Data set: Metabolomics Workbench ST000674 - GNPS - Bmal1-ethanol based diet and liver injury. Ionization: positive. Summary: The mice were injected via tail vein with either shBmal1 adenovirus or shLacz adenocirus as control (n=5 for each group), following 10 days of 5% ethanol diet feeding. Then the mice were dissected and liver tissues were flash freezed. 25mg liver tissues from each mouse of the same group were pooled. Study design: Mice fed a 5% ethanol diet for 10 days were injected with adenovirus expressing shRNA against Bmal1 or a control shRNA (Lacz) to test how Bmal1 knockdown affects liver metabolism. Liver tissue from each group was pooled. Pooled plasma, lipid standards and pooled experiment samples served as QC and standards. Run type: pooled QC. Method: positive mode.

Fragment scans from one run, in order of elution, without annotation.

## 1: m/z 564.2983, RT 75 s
strong (>30%): 279.118 413.200 564.300
medium (5-30%): 133.066 395.177 399.176 461.192 503.187 519.229 547.262

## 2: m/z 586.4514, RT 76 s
strong (>30%): 586.448
medium (5-30%): 133.087 177.113 415.252 569.430
weak (<5%): 274.280 523.422 526.341 530.264 568.417

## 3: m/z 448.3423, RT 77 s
strong (>30%): 431.175 448.342
medium (5-30%): 223.052 319.051 375.113
weak (<5%): 147.118 215.143 271.206 279.112 335.175

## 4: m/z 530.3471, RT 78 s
strong (>30%): 88.114 281.249 317.270 389.270 479.188 513.404
medium (5-30%): 100.114 299.250 479.175 495.412

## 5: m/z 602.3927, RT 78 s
strong (>30%): 544.338
medium (5-30%): 184.073 526.332 602.393
weak (<5%): 104.107 542.315

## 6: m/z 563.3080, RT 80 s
strong (>30%): 563.311
medium (5-30%): 343.199 367.200 502.334 503.173 503.306 505.312 526.324 546.263
weak (<5%): 558.290

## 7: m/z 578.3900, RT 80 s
strong (>30%): 520.340
medium (5-30%): 184.073 502.329 578.393
weak (<5%): 104.108 451.164 561.278

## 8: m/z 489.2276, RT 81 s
strong (>30%): 489.229
medium (5-30%): 59.063 472.275
weak (<5%): 105.072 119.046 136.086 310.161

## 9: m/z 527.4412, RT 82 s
strong (>30%): 386.277 468.279 509.282 527.441
medium (5-30%): 59.064 219.172 338.275 385.259 424.245 467.283

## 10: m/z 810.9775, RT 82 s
strong (>30%): 810.979
medium (5-30%): 104.107 543.327 560.299 793.527
weak (<5%): 520.331 523.199 542.310 544.333 551.316

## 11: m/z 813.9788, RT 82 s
strong (>30%): 542.322 566.320 813.983
medium (5-30%): 483.249 507.248 567.337
weak (<5%): 104.108 543.320 544.340 560.306

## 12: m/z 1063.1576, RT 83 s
strong (>30%): 1063.155
medium (5-30%): 520.340 542.318 543.328 544.331 1061.651
weak (<5%): 104.107 483.244 484.248 1039.657

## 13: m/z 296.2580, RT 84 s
strong (>30%): 149.024 296.260
medium (5-30%): 166.005 184.017 205.080 243.207 254.161 279.158 279.238
weak (<5%): 195.067

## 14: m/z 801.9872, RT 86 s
strong (>30%): 483.247 542.320
medium (5-30%): 566.318 801.977
weak (<5%): 104.108 337.272 518.303 518.324 520.326 543.327

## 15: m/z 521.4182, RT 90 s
strong (>30%): 184.073 503.332
medium (5-30%): 104.108 105.111 125.000 185.076
weak (<5%): 86.097 338.279 519.684

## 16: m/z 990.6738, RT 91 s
strong (>30%): 518.323 542.321 543.328 544.326 568.337 990.673
medium (5-30%): 483.253 496.344 519.327 520.325

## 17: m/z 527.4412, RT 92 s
strong (>30%): 527.437
medium (5-30%): 59.063 104.107 184.070 467.175 468.274 469.319 510.326 510.422
weak (<5%): 468.260

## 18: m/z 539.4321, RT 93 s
strong (>30%): 503.411 521.420 539.425
medium (5-30%): 345.279 391.361 405.367 485.398 486.403 504.413 522.430

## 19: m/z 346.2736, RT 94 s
strong (>30%): 329.005 346.274
medium (5-30%): 98.985 174.992 176.991 251.001 252.999 302.032 329.205
weak (<5%): 329.076

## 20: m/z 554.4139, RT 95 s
strong (>30%): 496.340
medium (5-30%): 184.073 478.329
weak (<5%): 104.107

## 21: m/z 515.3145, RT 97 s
strong (>30%): 515.312
medium (5-30%): 104.107 431.181 478.256 478.328 485.773
weak (<5%): 162.945 313.272 419.184 419.255

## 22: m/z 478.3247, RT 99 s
strong (>30%): 478.327
medium (5-30%): 183.042 229.004 435.168 436.173 461.185
weak (<5%): 230.006 377.090 405.124 419.258

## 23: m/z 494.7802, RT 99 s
strong (>30%): 184.075 436.163 478.332
medium (5-30%): 165.025 228.998 435.190

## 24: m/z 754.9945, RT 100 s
strong (>30%): 496.338 518.320
medium (5-30%): 184.072 459.248 478.328 754.990
weak (<5%): 104.107 313.273 497.349 519.327

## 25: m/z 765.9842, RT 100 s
strong (>30%): 518.321
medium (5-30%): 459.248 765.982
weak (<5%): 104.108 146.985 313.278 460.256 519.327

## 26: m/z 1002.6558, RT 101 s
strong (>30%): 1002.655
medium (5-30%): 496.337 518.321 991.673
weak (<5%): 184.072 459.248 478.329 510.358 754.996 992.672

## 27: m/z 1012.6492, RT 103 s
strong (>30%): 518.320 1012.652
medium (5-30%): 496.342 522.362
weak (<5%): 459.240 519.325 520.310 544.341 764.486 992.670

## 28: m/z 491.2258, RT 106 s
strong (>30%): 229.002 435.170
medium (5-30%): 117.010 165.030 183.041 379.106
weak (<5%): 147.021 260.155 361.096 417.157

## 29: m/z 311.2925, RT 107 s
strong (>30%): 220.181 281.154 294.183 311.293
medium (5-30%): 166.155 209.122 221.118 269.187 293.200 293.258

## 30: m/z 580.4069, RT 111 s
strong (>30%): 522.355
medium (5-30%): 184.073 504.344 580.407
weak (<5%): 104.107

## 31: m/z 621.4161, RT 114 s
strong (>30%): 621.417
medium (5-30%): 184.073 341.189 522.357 561.308
weak (<5%): 104.110 458.216 504.269 505.268 561.293

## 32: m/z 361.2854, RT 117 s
strong (>30%): 59.064 361.285
medium (5-30%): 163.075 164.081 240.986
weak (<5%): 106.035 301.135 320.187 344.164 344.297

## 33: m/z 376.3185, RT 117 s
strong (>30%): 376.319
medium (5-30%): 74.098 256.963
weak (<5%): 59.075 88.115 316.006 331.013 341.193 341.274 359.239

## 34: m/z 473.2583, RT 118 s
strong (>30%): 473.265
medium (5-30%): 59.063

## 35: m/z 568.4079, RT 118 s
strong (>30%): 510.355
medium (5-30%): 184.073 492.346 568.408
weak (<5%): 104.108 448.281 509.262 533.452

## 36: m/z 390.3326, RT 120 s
strong (>30%): 88.114 390.334
medium (5-30%): 88.076 373.266
weak (<5%): 217.101 228.957 337.302 355.275 355.288 373.299

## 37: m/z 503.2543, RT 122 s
strong (>30%): 313.123 447.192 503.253
medium (5-30%): 175.020 227.044 283.112 313.106 369.183 444.245 444.269

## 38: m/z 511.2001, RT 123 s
strong (>30%): 184.073 455.135 493.346 511.196
medium (5-30%): 86.098 104.107 105.112 125.000 185.076 328.295

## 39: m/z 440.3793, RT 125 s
strong (>30%): 239.146 240.153 241.155 423.357 440.384
medium (5-30%): 133.087 377.348 397.270 405.336 422.295

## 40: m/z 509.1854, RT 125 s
strong (>30%): 509.184
medium (5-30%): 223.053 321.028 379.094 397.061 436.161 453.123 492.227
weak (<5%): 335.174 380.096

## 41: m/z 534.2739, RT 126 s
strong (>30%): 433.153 534.277
medium (5-30%): 321.029 377.090 475.270 478.212
weak (<5%): 244.998 335.176 474.261 489.212

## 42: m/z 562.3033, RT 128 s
strong (>30%): 562.306
medium (5-30%): 74.099 531.254 532.342 545.307 545.416
weak (<5%): 119.086 451.158 452.181 504.354

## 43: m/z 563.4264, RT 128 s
strong (>30%): 563.427
medium (5-30%): 283.188 339.250
weak (<5%): 74.100 377.089 433.147 503.245 503.276 503.307 546.415

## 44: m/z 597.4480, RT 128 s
strong (>30%): 597.448
medium (5-30%): 510.357 537.284 579.489
weak (<5%): 184.076 318.224 407.389 561.486 579.439 579.469

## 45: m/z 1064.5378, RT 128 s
strong (>30%): 576.329
medium (5-30%): 531.272 532.337 533.340 534.348
weak (<5%): 119.087 397.197 473.271 532.372 555.253

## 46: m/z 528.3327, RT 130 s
strong (>30%): 469.265 511.191
medium (5-30%): 104.109 337.184 455.123
weak (<5%): 135.119 279.117 323.019 339.289 400.974

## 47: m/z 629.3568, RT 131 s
strong (>30%): 629.360
medium (5-30%): 99.093 133.087 177.113 296.235 415.253 416.259 544.330
weak (<5%): 89.062 588.397

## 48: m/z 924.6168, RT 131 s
strong (>30%): 377.324 394.350
medium (5-30%): 195.123 510.357 530.361 531.274 553.252 668.258 864.591 924.612

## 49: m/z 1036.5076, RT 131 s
strong (>30%): 531.271 548.296
medium (5-30%): 506.357 1036.511
weak (<5%): 119.085 307.118 397.183 397.202 505.341 532.349

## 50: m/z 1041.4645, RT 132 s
strong (>30%): 510.355 511.359 553.252 1041.457
weak (<5%): 184.075 493.337 533.328 785.440 937.546

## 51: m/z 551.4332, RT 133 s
strong (>30%): 295.195 534.287 551.434
medium (5-30%): 119.084
weak (<5%): 120.090 238.174 264.130 400.216 414.199 439.143

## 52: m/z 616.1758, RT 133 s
strong (>30%): 616.175
medium (5-30%): 557.162
weak (<5%): 337.237 498.161 539.155 556.260

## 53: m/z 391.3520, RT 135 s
strong (>30%): 149.023 391.357
medium (5-30%): 59.063 167.035 279.162
weak (<5%): 71.087 121.027 261.140 331.150 356.077

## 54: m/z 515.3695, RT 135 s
strong (>30%): 515.370
medium (5-30%): 247.166 265.175 273.180 291.191 411.170
weak (<5%): 323.227 434.418 455.163 456.304

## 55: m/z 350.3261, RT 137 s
strong (>30%): 151.096 333.298 350.325
medium (5-30%): 89.061 133.085
weak (<5%): 71.087 107.071 333.182

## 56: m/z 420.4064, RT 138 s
strong (>30%): 88.112 171.136 313.001 325.041 403.149 403.302
medium (5-30%): 297.007 309.040 385.367 420.402

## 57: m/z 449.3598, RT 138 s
strong (>30%): 449.358
medium (5-30%): 413.348
weak (<5%): 59.059

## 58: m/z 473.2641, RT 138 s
strong (>30%): 473.267
medium (5-30%): 59.063 295.184
weak (<5%): 295.197

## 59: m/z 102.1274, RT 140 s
strong (>30%): 60.048 102.129
medium (5-30%): 58.068 60.083 74.098
weak (<5%): 53.005 72.085

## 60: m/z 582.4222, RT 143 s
strong (>30%): 524.371
medium (5-30%): 184.073 506.359 582.422
weak (<5%): 104.109 300.288 341.305

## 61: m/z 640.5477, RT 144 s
strong (>30%): 640.545
medium (5-30%): 279.235 559.475 577.483 595.498 623.296
weak (<5%): 297.239 315.253 391.361 525.381

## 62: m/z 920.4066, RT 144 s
strong (>30%): 638.152 920.418
medium (5-30%): 521.129 594.166 656.177
weak (<5%): 498.149 546.347 579.136 612.182 656.139

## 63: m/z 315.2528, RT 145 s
strong (>30%): 185.120 255.229 279.235
medium (5-30%): 91.056 102.090 121.098 231.165 279.222 297.223 298.247

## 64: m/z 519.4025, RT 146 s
strong (>30%): 519.400
medium (5-30%): 239.159 460.254
weak (<5%): 104.105 313.295 459.239 460.282 484.378 501.420 502.407

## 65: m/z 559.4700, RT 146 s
strong (>30%): 559.474
medium (5-30%): 541.453 542.342 542.453
weak (<5%): 262.208 281.250 317.211

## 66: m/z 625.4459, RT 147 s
strong (>30%): 524.369 625.446
medium (5-30%): 525.370 526.377 563.321
weak (<5%): 59.064 184.076 343.200 506.371 507.326

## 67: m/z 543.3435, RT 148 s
strong (>30%): 543.344
medium (5-30%): 104.109 459.222 506.362 513.809
weak (<5%): 316.945 341.304 447.220 503.241 506.292

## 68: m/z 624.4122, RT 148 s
strong (>30%): 524.369 525.372 562.318 624.410
medium (5-30%): 184.068 506.296 506.350 507.361 564.336 589.478

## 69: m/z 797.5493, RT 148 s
strong (>30%): 524.371 525.371 546.350 547.358 797.540
medium (5-30%): 184.071 487.276 488.284
weak (<5%): 104.105 538.409

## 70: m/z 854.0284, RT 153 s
strong (>30%): 524.369 525.377 546.354 547.354
medium (5-30%): 184.075 487.279 506.357 535.857
weak (<5%): 488.286 535.350

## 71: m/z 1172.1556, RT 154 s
strong (>30%): 524.370 546.355 1172.161
medium (5-30%): 487.283 525.375 547.357
weak (<5%): 535.853 1047.750 1160.689 1161.688

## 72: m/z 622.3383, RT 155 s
strong (>30%): 622.336
medium (5-30%): 184.071 459.220 506.291 562.317
weak (<5%): 104.108 162.948 236.986 447.218 503.246

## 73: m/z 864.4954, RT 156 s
strong (>30%): 546.352
medium (5-30%): 228.195 487.273 637.300 864.497
weak (<5%): 525.171 547.357 660.298 760.292 846.584

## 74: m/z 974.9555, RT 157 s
strong (>30%): 637.304 659.287 974.957
medium (5-30%): 581.241 638.307 639.314 654.330
weak (<5%): 640.310 660.285 966.446

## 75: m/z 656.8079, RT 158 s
strong (>30%): 581.242 637.304 639.310
medium (5-30%): 525.177 582.246 583.249 638.309 640.315 654.332 656.806

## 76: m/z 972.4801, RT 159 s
strong (>30%): 637.303
medium (5-30%): 581.242 638.308 654.330 972.478
weak (<5%): 525.177 655.335

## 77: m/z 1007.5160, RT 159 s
strong (>30%): 637.305 724.408
medium (5-30%): 369.291 370.303 581.244 638.310 654.328 659.285 947.510 1007.517

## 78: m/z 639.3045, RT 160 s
strong (>30%): 583.248 639.311
medium (5-30%): 526.183 527.187 582.245
weak (<5%): 338.023 339.029 394.092 395.093 622.320

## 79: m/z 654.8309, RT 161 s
strong (>30%): 581.243 637.305 638.308
medium (5-30%): 525.181 582.247
weak (<5%): 337.024 393.086 469.118 526.184 654.834

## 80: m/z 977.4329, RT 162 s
strong (>30%): 659.284 977.437
medium (5-30%): 341.143 660.288
weak (<5%): 341.162 546.369 633.194 661.281 662.294 695.351

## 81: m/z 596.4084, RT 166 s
strong (>30%): 403.357 561.488 596.417
medium (5-30%): 137.060 194.066 543.363 543.481
weak (<5%): 449.357 468.359 579.482

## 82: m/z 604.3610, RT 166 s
strong (>30%): 604.364
medium (5-30%): 74.099 531.278 546.364
weak (<5%): 119.085 323.276 324.280 487.279 531.301 546.339

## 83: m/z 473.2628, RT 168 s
strong (>30%): 59.068
medium (5-30%): 59.061

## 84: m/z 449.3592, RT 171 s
strong (>30%): 449.359
medium (5-30%): 59.063 431.198
weak (<5%): 59.071

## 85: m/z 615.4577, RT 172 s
strong (>30%): 615.457
medium (5-30%): 264.240 281.247 282.250 299.259 300.262 317.268 318.271 580.502 598.509

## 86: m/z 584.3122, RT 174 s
strong (>30%): 539.255 584.315
medium (5-30%): 159.079 231.077 483.190
weak (<5%): 131.083 175.011 220.180 253.117 373.102

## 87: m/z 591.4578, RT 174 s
strong (>30%): 591.456
medium (5-30%): 59.063 532.275 573.464
weak (<5%): 119.086 120.091 264.142 339.246 531.276 573.485

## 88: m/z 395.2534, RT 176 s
strong (>30%): 321.211 395.252
medium (5-30%): 59.063 378.317

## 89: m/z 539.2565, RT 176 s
strong (>30%): 539.252
medium (5-30%): 107.049 159.079 175.018 184.070 185.084 231.079
weak (<5%): 144.054 145.065 483.197

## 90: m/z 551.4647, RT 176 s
strong (>30%): 184.069 379.282 533.442 533.467 534.286 551.467
medium (5-30%): 105.111 119.083 120.088 533.376

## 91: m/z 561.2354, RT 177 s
strong (>30%): 561.239
medium (5-30%): 502.303
weak (<5%): 270.002 356.322 501.097 501.121 501.290 559.535

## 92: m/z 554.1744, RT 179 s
strong (>30%): 223.062 355.068 371.101
medium (5-30%): 207.031 266.997 281.051 297.086 420.186 537.148 554.180

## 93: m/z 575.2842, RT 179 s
strong (>30%): 433.157
medium (5-30%): 335.172 377.091 557.458
weak (<5%): 271.200

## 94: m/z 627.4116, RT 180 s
strong (>30%): 219.174 627.405
medium (5-30%): 434.374 610.378 610.403
weak (<5%): 88.114 97.078 203.139 433.370 567.245

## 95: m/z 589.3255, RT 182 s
strong (>30%): 589.327
medium (5-30%): 59.063
weak (<5%): 59.084

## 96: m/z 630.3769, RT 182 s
strong (>30%): 531.274
medium (5-30%): 100.114 119.085 199.021 307.119 397.202 411.182 553.339
weak (<5%): 133.062 397.177

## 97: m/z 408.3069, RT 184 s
strong (>30%): 149.023 221.173 250.178 406.298
medium (5-30%): 167.032 178.118 206.151 220.169 266.174 391.284

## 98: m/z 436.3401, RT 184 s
strong (>30%): 149.025 391.285 419.341 436.336
medium (5-30%): 123.076 135.115 383.330 401.329 401.350 419.307

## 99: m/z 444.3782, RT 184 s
strong (>30%): 324.229
medium (5-30%): 59.063 310.216 323.225 381.374 384.247 399.249 444.381
weak (<5%): 383.241 409.357

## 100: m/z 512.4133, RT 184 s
strong (>30%): 327.198 512.410
medium (5-30%): 133.086 477.404
weak (<5%): 89.064 177.108 184.074 186.074 323.228 452.268

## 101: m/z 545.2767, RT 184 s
strong (>30%): 228.999 435.172 545.284
medium (5-30%): 119.084 183.043 247.160 295.221 321.238 379.115 444.281

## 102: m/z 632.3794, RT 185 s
strong (>30%): 632.373
medium (5-30%): 506.979 537.038 572.154
weak (<5%): 59.063 88.118 435.158 615.338

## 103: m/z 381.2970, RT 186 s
strong (>30%): 323.222 381.297
weak (<5%): 123.113 127.085

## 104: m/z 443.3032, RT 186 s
strong (>30%): 323.224
medium (5-30%): 309.212 383.249
weak (<5%): 98.977 324.231 341.235 383.278 401.261

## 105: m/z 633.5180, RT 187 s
strong (>30%): 633.517
medium (5-30%): 59.063 339.251 353.206 353.267 597.445 615.461 615.476 616.182
weak (<5%): 573.330

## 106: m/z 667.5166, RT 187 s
strong (>30%): 323.225 607.497 667.518
medium (5-30%): 309.210 383.248
weak (<5%): 341.237 365.235 625.496 649.514 665.409

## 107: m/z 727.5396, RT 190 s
strong (>30%): 667.518
medium (5-30%): 309.210 323.226 383.247 443.266 607.495 727.539

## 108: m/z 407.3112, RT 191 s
strong (>30%): 407.315
weak (<5%): 389.338

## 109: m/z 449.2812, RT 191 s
strong (>30%): 367.282 389.270 449.284
medium (5-30%): 59.063 104.998 389.248 393.068

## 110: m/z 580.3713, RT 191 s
strong (>30%): 219.175 562.483 580.364
medium (5-30%): 522.342 544.505 545.474
weak (<5%): 545.432 563.230

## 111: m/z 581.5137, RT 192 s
strong (>30%): 219.173 220.177 461.339 527.477 545.485 545.498 581.522
medium (5-30%): 285.228 527.490 563.475

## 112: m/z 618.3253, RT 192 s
strong (>30%): 618.330
weak (<5%): 219.173 338.244 559.156

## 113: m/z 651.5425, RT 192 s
strong (>30%): 367.284 651.536
medium (5-30%): 307.245 399.300 591.398 591.416
weak (<5%): 184.077 591.446 591.539 633.544

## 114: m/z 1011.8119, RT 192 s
strong (>30%): 667.518 1011.812
medium (5-30%): 309.209 727.542 951.792
weak (<5%): 383.250 401.259 635.492 653.500 951.712

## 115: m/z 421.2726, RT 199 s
strong (>30%): 169.026 421.272
medium (5-30%): 113.001 256.996 257.017 300.991 314.003 325.045 338.233 338.968

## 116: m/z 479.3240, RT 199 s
strong (>30%): 59.063 88.113 479.326
medium (5-30%): 89.117 323.231 419.254
weak (<5%): 405.335

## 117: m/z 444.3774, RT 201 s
strong (>30%): 59.062 310.216 324.215 324.234 409.307
medium (5-30%): 185.113 311.292 384.261 399.250 427.284

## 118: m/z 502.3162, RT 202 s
strong (>30%): 502.312
medium (5-30%): 88.113 196.967 324.226 382.252
weak (<5%): 119.080 135.080 183.115 185.129 444.261
